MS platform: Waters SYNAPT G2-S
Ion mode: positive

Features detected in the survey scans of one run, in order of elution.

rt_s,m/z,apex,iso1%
385,1101.492,5.6e3,-
385,1100.300,5.1e3,-
385,1166.085,3.1e3,-
385,1039.508,2.8e3,-
385,1177.398,9.4e2,-
386,1166.196,3.8e3,-
386,1166.404,2.4e3,-
387,1101.435,3.3e3,-
387,1040.300,2.2e3,-
387,1100.245,1.4e3,-
387,1170.495,1.3e3,-
389,984.799,8.2e3,-
389,1036.792,3.5e3,-
389,1181.641,1.7e3,-
389,1165.954,1.6e3,-
389,1182.015,1.6e3,-
390,985.695,6.0e3,-
390,984.898,5.6e3,-
390,985.012,3.1e3,-
390,1039.400,2.9e3,-
390,1039.257,1.7e3,-
390,1040.067,1.6e3,-
390,1169.633,1.6e3,-
390,1166.635,1.4e3,-
390,1166.701,1.3e3,-
390,1098.190,9.4e2,-
391,1097.715,8.8e3,-
391,1099.593,7.2e3,-
391,1100.831,5.8e3,-
391,1101.191,5.6e3,179
391,1100.432,4.8e3,-
391,1111.949,4.5e3,-
391,1112.433,4.5e3,-
391,982.274,2.0e3,-
391,984.693,1.8e3,-
391,1039.120,1.7e3,-
391,1039.842,1.4e3,99
391,1040.526,1.3e3,-
392,257.157,4.3e3,-
392,1170.818,1.5e3,-
392,984.640,1.3e3,-
393,1101.778,2.1e3,-
393,1039.788,1.5e3,-
394,1050.460,1.4e3,-
394,982.531,1.3e3,-
394,982.484,1.2e3,-
395,1100.719,7.1e3,-
395,1097.829,6.6e3,-
395,1100.483,6.0e3,-
395,1102.002,5.9e3,-
395,1100.305,5.0e3,-
395,1170.139,3.1e3,-
395,1039.727,1.5e3,-
395,1169.583,1.1e3,-
396,1050.903,5.0e3,-
396,984.740,1.7e3,-
396,1170.757,1.3e3,-
396,1169.031,7.6e2,-
397,1101.241,1.9e3,-
397,1040.618,1.9e3,-
397,1036.461,1.6e3,-
398,251.161,3.9e3,-
398,1036.848,1.6e3,-
398,1112.611,1.0e3,-
398,1169.307,9.2e2,-
399,1050.732,1.4e3,-
399,1170.897,7.0e2,-
400,1112.017,2.5e3,-
400,247.130,2.5e3,-
400,1169.206,1.4e3,-
400,1166.059,1.2e3,-
400,1165.948,1.0e3,-
401,1039.561,9.3e3,-
401,1039.450,8.1e3,-
401,1036.674,6.0e3,-
401,1050.347,5.9e3,-
401,1039.290,4.3e3,-
401,982.379,2.7e3,-
401,1170.395,2.7e3,-
401,1039.896,2.2e3,-
401,1112.667,9.7e2,-
401,982.429,8.3e2,-
401,984.582,6.8e2,-
402,1036.565,8.1e3,263
402,1039.528,6.2e3,-
402,1040.286,6.0e3,-
402,1040.516,5.4e3,-
402,121.101,3.4e3,-
402,1098.001,1.5e3,-
402,1165.895,1.1e3,-
402,1060.736,9.2e2,-
403,1098.081,2.0e3,-
403,1108.523,1.1e3,-
403,985.687,1.1e3,-
403,985.431,1.1e3,-
403,1099.713,7.9e2,-
405,985.530,6.5e3,-
405,250.178,2.3e3,-
405,1166.204,2.3e3,-
405,1039.243,2.1e3,-
405,984.903,2.0e3,-
405,1169.758,1.8e3,-
405,1166.148,1.8e3,-
405,1169.010,1.8e3,-
405,1101.652,1.8e3,-
405,1166.458,1.7e3,-
405,1112.490,1.6e3,-
405,1100.554,1.3e3,-
405,1168.885,1.2e3,-
405,1050.790,8.5e2,-
406,1181.653,1.9e3,-
406,1036.788,1.7e3,-
406,984.956,1.6e3,-
406,985.851,1.3e3,-
406,1050.684,1.2e3,-
406,982.228,1.1e3,-
406,1101.008,9.1e2,80
407,1181.770,1.7e3,-
407,1097.735,1.5e3,-
407,982.324,1.5e3,-
407,1100.707,1.3e3,-
407,1169.699,1.2e3,-
407,1100.947,1.2e3,87
407,1039.329,9.6e2,-
407,1100.354,9.2e2,-
407,1050.571,5.7e2,-
408,1101.554,1.3e3,-
408,237.148,1.0e3,-
409,1040.176,1.9e3,-
409,1036.836,1.5e3,-
409,1039.898,1.0e3,-
409,1168.949,6.7e2,-
410,1100.485,1.6e3,-
410,1112.371,1.6e3,-
410,1100.731,1.3e3,-
410,1182.144,1.1e3,-
410,1050.464,1.0e3,-
410,982.172,9.7e2,-
410,1181.913,9.5e2,-
411,985.378,8.1e2,-
412,1169.317,1.9e3,-
412,1181.577,1.6e3,-
412,1039.384,1.4e3,-
412,1040.060,9.0e2,-
412,1036.859,7.3e2,-
413,1100.648,1.2e3,-
413,1039.842,8.0e2,-
413,1182.083,7.8e2,-
414,348.183,1.9e3,-
414,1040.290,1.3e3,-
414,1101.247,1.3e3,-
414,330.173,1.1e3,-
414,1097.840,1.0e3,-
414,1036.896,7.0e2,-
414,370.165,5.9e2,-
415,1101.313,1.6e3,-
415,1166.378,1.1e3,-
415,1165.997,7.2e2,-
415,144.992,6.0e2,-
416,332.152,2.4e3,-
416,165.127,9.3e2,-
418,1170.524,1.0e3,-
419,1170.127,8.5e2,-
419,1050.411,6.5e2,-
420,1039.338,1.4e3,-
420,1166.640,7.3e2,-
420,1097.475,6.1e2,-
421,285.075,1.7e3,-
421,1170.444,1.0e3,-
422,1170.634,1.6e3,-
422,1040.511,1.3e3,-
422,1100.826,9.0e2,-
422,1170.505,6.3e2,-
422,308.206,5.0e2,-
423,1112.260,6.7e2,-
423,1100.606,5.0e2,-
424,263.163,2.4e3,-
424,1101.902,1.0e3,-
424,1097.605,6.2e2,-
425,1112.188,9.6e2,-
425,1097.802,6.3e2,-
426,1170.572,7.0e2,-
426,1036.627,5.4e2,-
426,1112.124,5.0e2,-
427,1099.956,5.4e2,-
427,1181.639,4.7e2,-
427,323.183,4.4e2,-
428,1166.073,4.5e2,-
428,1050.517,4.2e2,-
430,235.167,8.8e2,-
430,1170.142,5.8e2,-
431,1169.948,4.7e2,-
432,376.259,7.6e3,22
433,390.131,1.1e3,20
433,423.235,9.8e2,-
433,177.164,9.0e2,-
433,1121.019,8.1e2,-
433,406.105,5.5e2,-
433,729.273,5.5e2,-
434,368.150,5.9e3,22
